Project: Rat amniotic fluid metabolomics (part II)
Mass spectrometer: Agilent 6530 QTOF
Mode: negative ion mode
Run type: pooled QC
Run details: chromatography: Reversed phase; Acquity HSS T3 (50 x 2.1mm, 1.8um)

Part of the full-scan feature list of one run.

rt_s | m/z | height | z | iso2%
1740 | 195.849 | 9.4e2 | - | -
1741 | 246.888 | 1.3e3 | - | -
1743 | 231.870 | 1.4e3 | - | -
1744 | 156.895 | 9.7e2 | - | -
1745 | 138.894 | 1.1e3 | - | -
1746 | 260.899 | 1.2e3 | - | -
1746 | 128.881 | 1.1e3 | - | -
1747 | 285.878 | 1.4e3 | - | -
1748 | 102.933 | 4.0e3 | - | -
1749 | 203.882 | 1.4e3 | - | -
1749 | 159.945 | 1.0e3 | - | -
1749 | 278.907 | 9.4e2 | - | -
1750 | 102.952 | 2.9e3 | - | -
1751 | 174.871 | 9.6e2 | - | -
1751 | 162.932 | 9.9e2 | - | -
1751 | 195.850 | 9.3e2 | - | -
1752 | 219.836 | 9.7e2 | - | -
1752 | 115.954 | 9.5e2 | - | -
1753 | 687.608 | 1.1e3 | 1 | -
1754 | 684.607 | 5.0e3 | 1 | 47
1755 | 694.638 | 2.6e3 | 1 | 16
1756 | 207.922 | 9.3e2 | - | -
1757 | 287.834 | 1.2e3 | - | -
1758 | 886.557 | 1.0e3 | - | -
1758 | 102.939 | 4.0e3 | - | -
1759 | 201.886 | 2.1e3 | - | -
1760 | 158.892 | 1.0e3 | - | -
1760 | 180.973 | 1.1e3 | - | -
1760 | 197.808 | 1.0e3 | - | -
1761 | 201.883 | 2.0e3 | - | -
1763 | 260.902 | 1.3e3 | - | -
1764 | 249.845 | 1.3e3 | - | -
1764 | 287.837 | 1.0e3 | - | -
1764 | 414.891 | 1.0e3 | - | -
1765 | 138.893 | 1.2e3 | - | -
1767 | 231.872 | 1.1e3 | - | -
1768 | 246.889 | 9.9e2 | - | -
1768 | 287.835 | 1.2e3 | - | -
1770 | 864.574 | 9.8e2 | 1 | -
1770 | 218.961 | 1.1e3 | - | -
1772 | 508.871 | 9.3e2 | - | -
1772 | 414.888 | 1.3e3 | - | -
1772 | 269.840 | 1.2e3 | - | -
1773 | 887.565 | 1.2e3 | - | -
1773 | 260.902 | 1.3e3 | - | -
1774 | 207.921 | 9.6e2 | - | -
1774 | 219.838 | 9.4e2 | - | -
1775 | 967.005 | 9.9e2 | - | -
1776 | 102.939 | 3.8e3 | - | -
1778 | 180.972 | 1.0e3 | - | -
1780 | 284.881 | 2.9e3 | - | -
1782 | 245.893 | 1.0e3 | - | -
1782 | 184.909 | 1.1e3 | - | -
1783 | 231.869 | 1.1e3 | - | -
1784 | 138.894 | 1.2e3 | - | -
1784 | 227.204 | 1.1e3 | - | -
1785 | 232.912 | 1.5e3 | - | -
1786 | 284.877 | 3.0e3 | - | -
1786 | 115.954 | 9.8e2 | - | -
1786 | 102.933 | 3.3e3 | - | -
1786 | 102.952 | 2.7e3 | - | -
1788 | 378.918 | 1.1e3 | - | -
1791 | 260.901 | 1.4e3 | - | -
1792 | 218.958 | 1.1e3 | - | -
1792 | 203.886 | 1.1e3 | - | -
1793 | 138.895 | 9.6e2 | - | -
1795 | 508.875 | 9.8e2 | - | -
1795 | 278.910 | 9.3e2 | - | -
